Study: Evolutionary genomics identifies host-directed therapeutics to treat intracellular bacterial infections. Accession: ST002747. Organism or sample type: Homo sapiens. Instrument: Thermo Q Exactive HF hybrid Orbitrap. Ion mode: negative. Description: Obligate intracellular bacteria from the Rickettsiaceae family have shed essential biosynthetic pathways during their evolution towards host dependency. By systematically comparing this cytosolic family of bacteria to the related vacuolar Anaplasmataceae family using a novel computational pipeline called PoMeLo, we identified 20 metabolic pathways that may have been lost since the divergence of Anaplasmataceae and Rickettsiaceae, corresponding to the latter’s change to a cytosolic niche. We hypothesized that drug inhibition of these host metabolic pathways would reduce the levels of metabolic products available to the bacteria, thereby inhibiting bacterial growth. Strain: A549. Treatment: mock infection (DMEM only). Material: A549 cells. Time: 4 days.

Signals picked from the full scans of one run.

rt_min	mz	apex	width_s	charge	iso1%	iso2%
5.55	301.790	8.5e5	6	-	-	-
5.55	798.368	5.4e5	3	-	-	-
5.55	292.192	3.0e5	23	-	-	-
5.55	850.300	2.5e5	3	-	-	-
5.56	1530.082	4.7e5	5	1	103	-
5.56	768.357	3.2e5	4	1	62	-
5.56	269.249	1.9e5	13	-	-	-
5.56	1412.017	1.8e5	3	1	83	-
5.57	901.583	1.7e6	5	1	57	17
5.57	837.586	7.1e5	4	-	-	-
5.57	1506.092	3.3e5	10	-	-	-
5.57	614.537	2.2e5	6	-	-	-
5.57	833.583	2.1e5	3	-	-	-
5.57	768.556	2.1e5	8	-	-	-
5.57	1500.100	1.9e5	4	-	-	-
5.58	873.588	1.5e6	4	1	52	15
5.58	774.536	1.2e6	10	-	-	-
5.58	1535.132	1.7e5	13	-	-	-
5.59	850.598	1.7e6	6	1	67	-
5.59	726.510	6.1e5	5	1	40	-
5.59	1560.149	2.9e5	8	-	-	-
5.59	439.379	2.4e5	3	-	-	-
5.59	1464.079	2.4e5	2	1	113	-
5.59	565.496	7.5e5	4	1	40	-
5.59	522.489	5.4e5	4	1	50	-
5.59	1492.124	3.1e5	3	1	53	-
5.59	327.233	2.8e5	18	-	-	-
5.59	1432.076	2.2e5	3	-	-	-
5.59	413.364	1.9e5	3	-	-	-
5.60	786.304	5.8e5	4	-	-	-
5.60	389.291	3.7e5	30	-	-	-
5.60	801.322	2.1e5	2	-	-	-
5.60	1414.066	2.0e5	2	-	-	-
5.60	636.483	1.8e5	3	-	-	-
5.61	836.582	1.1e6	6	-	-	-
5.61	585.486	8.7e5	4	1	34	-
5.61	757.552	6.2e5	5	1	58	-
5.61	433.335	3.8e5	24	-	-	-
5.61	700.529	3.2e5	4	1	49	-
5.61	558.466	2.5e5	4	-	-	-
5.61	927.599	1.8e5	4	-	-	-
5.62	508.376	2.9e5	13	-	-	-
5.62	880.607	1.8e5	6	-	-	-
5.62	834.305	7.1e5	4	1	29	-
5.62	419.390	4.8e5	7	1	25	-
5.62	820.289	4.2e5	4	1	44	-
5.62	489.395	3.9e5	4	-	-	-
5.62	754.342	3.5e5	3	-	-	-
5.62	766.342	1.8e5	4	-	-	-
5.63	740.327	2.5e5	4	-	-	-
5.63	1546.155	2.4e5	3	-	-	-
5.63	754.533	2.0e5	6	-	-	-
5.63	646.483	1.8e5	4	-	-	-
5.64	772.268	1.7e6	4	1	32	-
5.64	282.280	5.6e5	4	1	20	-
5.64	564.500	5.5e5	4	-	-	-
5.64	338.198	2.0e5	16	-	-	-
5.64	256.083	1.9e5	19	-	-	-
5.65	809.583	1.0e6	4	1	30	-
5.65	550.484	4.2e5	4	1	40	-
5.65	735.519	2.4e5	5	-	-	-
5.65	552.500	2.2e5	3	-	-	-
5.65	1558.136	2.2e5	5	1	79	-
5.65	692.305	1.8e5	4	-	-	-
5.65	1544.156	2.3e5	5	-	-	-
5.65	665.537	2.0e5	5	-	-	-
5.66	493.358	4.5e5	9	-	-	-
5.66	1482.088	3.1e5	6	1	86	68
5.66	1509.112	2.5e5	4	1	53	-
5.66	1534.130	2.4e5	9	-	-	-
5.66	751.539	2.2e5	4	-	-	-
5.66	681.567	2.0e5	10	-	-	-
5.67	450.315	3.5e5	27	-	-	-
5.67	783.567	2.5e5	9	-	-	-
5.67	295.228	2.4e5	23	-	-	-
5.67	488.360	2.0e5	12	-	-	-
5.67	1571.181	2.3e5	3	-	-	-
5.67	1545.164	2.1e5	4	-	-	-
5.67	793.580	2.0e5	3	-	-	-
5.67	269.249	1.9e5	4	-	-	-
5.67	1459.094	1.9e5	7	-	-	-
5.68	798.567	6.8e5	5	-	-	-
5.68	298.130	5.1e5	26	-	-	-
5.68	790.278	4.5e5	4	-	-	-
5.68	1480.131	3.0e5	3	1	114	-
5.68	419.320	2.5e5	30	-	-	-
5.69	835.600	5.0e5	5	1	54	-
5.69	709.554	3.1e5	4	-	-	-
5.69	1390.063	2.9e5	4	-	-	-
5.69	459.327	2.2e5	4	-	-	-
5.70	702.545	8.7e5	4	1	51	-
5.70	786.304	3.7e5	3	-	-	-
5.70	1490.094	2.5e5	8	-	-	-
5.71	596.527	5.8e5	5	-	-	-
5.71	1494.153	5.1e5	4	1	111	-
5.71	800.319	3.5e5	3	-	-	-
5.71	1464.050	3.5e5	5	-	-	-
5.71	1516.113	4.8e5	4	1	71	42
5.71	1513.069	2.8e5	3	-	-	-
5.71	1391.068	2.4e5	3	-	-	-
5.72	702.509	1.6e6	5	-	-	-
5.72	785.510	8.9e5	4	-	-	-
5.72	1396.017	7.8e5	4	1	71	37
5.72	1464.896	6.7e5	5	1	85	41
5.72	775.549	6.1e5	4	-	-	-
5.72	646.320	6.0e5	5	-	-	-
5.72	228.907	2.6e5	4	-	-	-
5.72	229.152	2.4e5	3	-	-	-
5.72	229.157	2.0e5	3	-	-	-
5.73	339.200	5.5e5	14	-	-	-
5.73	1465.048	3.8e5	4	-	-	-
5.73	804.518	3.5e5	5	-	-	-
5.73	744.529	2.8e5	11	-	-	-
5.73	722.868	8.2e5	3	1	49	-
5.73	1054.788	6.5e5	3	1	54	-
5.73	878.593	5.6e5	4	1	42	-
5.73	221.154	3.2e5	26	-	-	-
5.73	736.530	2.8e5	3	-	-	-
5.73	228.901	2.8e5	4	-	-	-
5.74	775.599	1.3e6	4	-	-	-
5.74	301.787	1.1e6	2	-	-	-
5.74	1466.098	1.0e6	4	1	109	45
5.74	892.609	9.7e5	4	1	47	-
5.74	1506.089	9.3e5	4	1	95	-
5.74	907.565	6.8e5	3	-	-	-
5.74	849.588	4.3e5	4	-	-	-
5.74	845.602	3.5e5	5	-	-	-
5.74	1423.037	2.5e5	6	-	-	-
5.75	941.614	8.5e5	5	1	64	-
5.75	233.154	2.1e5	6	-	-	-
5.75	241.217	2.1e5	6	-	-	-
5.75	280.236	1.8e5	5	-	-	-
5.76	1532.106	3.5e5	5	1	109	-
5.76	1438.877	1.9e5	5	-	-	-
5.76	1472.048	1.4e6	4	1	98	46
5.76	785.583	8.8e5	10	-	-	-
5.76	1261.815	7.9e5	5	1	82	-
5.76	761.532	6.2e5	5	-	-	-
5.76	1493.115	4.0e5	4	-	-	-
5.76	836.584	3.1e5	4	-	-	-
5.76	1422.032	2.7e5	5	-	-	-
5.76	310.202	2.6e5	2	-	-	-
5.76	1492.110	2.6e5	2	-	-	-
5.77	903.598	1.0e6	6	1	62	-
5.77	1175.777	6.3e5	4	1	55	-
5.77	768.357	3.5e5	4	-	-	-
5.77	895.627	3.5e5	5	-	-	-
5.77	811.529	2.3e5	3	-	-	-
5.78	1482.091	1.3e6	4	1	89	-
5.78	718.540	7.0e5	4	-	-	-
5.78	1513.127	5.4e5	3	-	-	-
5.78	1498.064	4.1e5	3	1	82	-
5.78	1236.803	3.2e5	3	-	-	-
5.78	784.352	2.5e5	3	-	-	-
5.78	723.331	2.1e5	2	-	-	-
5.78	881.612	1.9e5	4	-	-	-
5.79	1526.138	8.1e5	4	1	88	53
5.79	720.356	6.4e5	5	1	50	-
5.79	875.603	6.0e5	5	-	-	-
5.79	798.369	4.1e5	3	-	-	-
5.79	782.372	2.8e5	4	-	-	-
5.80	814.599	1.2e6	5	-	-	-
5.80	894.624	6.0e5	5	-	-	-
5.80	1536.152	3.9e5	5	1	84	-
5.80	706.341	3.6e5	4	-	-	-
5.80	509.377	2.9e5	3	-	-	-
5.80	1522.133	2.7e5	3	-	-	-
5.80	800.320	2.7e5	3	-	-	-
5.80	748.894	2.2e5	2	-	-	-
5.80	1512.124	7.1e5	3	-	-	-
5.80	1235.800	4.2e5	4	-	-	-
5.80	381.374	3.1e5	3	-	-	-
5.80	933.582	2.6e5	4	-	-	-
5.80	1222.936	2.1e5	4	-	-	-
5.81	828.615	1.4e6	5	1	55	-
5.82	1538.140	7.9e5	3	1	120	37
5.82	870.616	6.4e5	6	-	-	-
5.82	651.521	3.3e5	7	-	-	-
5.82	1552.153	1.2e6	4	1	89	50
5.82	701.516	4.1e5	5	-	-	-
5.82	1432.077	3.9e5	4	1	77	55
5.84	1508.106	1.2e6	5	1	78	-
5.84	1484.103	9.2e5	9	-	-	-
5.84	772.529	7.5e5	3	-	-	-
5.84	787.535	4.9e5	3	-	-	-
5.84	254.221	4.7e5	39	-	-	-
5.84	876.610	4.0e5	8	-	-	-
5.84	748.152	2.9e5	5	-	-	-
5.85	764.581	7.4e5	4	-	-	-
5.85	265.148	6.7e5	16	-	-	-
5.85	697.505	6.4e5	4	-	-	-
5.85	1486.110	3.6e5	2	-	-	-
5.85	683.491	3.3e5	5	-	-	-
5.85	416.310	2.6e5	33	-	-	-
5.86	1561.154	8.8e5	5	1	109	58
5.86	764.524	7.6e5	6	1	61	-
5.87	1485.108	6.9e5	7	-	-	-
5.87	818.158	4.2e5	4	2	161	-
5.87	698.173	3.8e5	4	-	-	-
5.87	804.156	3.2e5	4	3	196	-
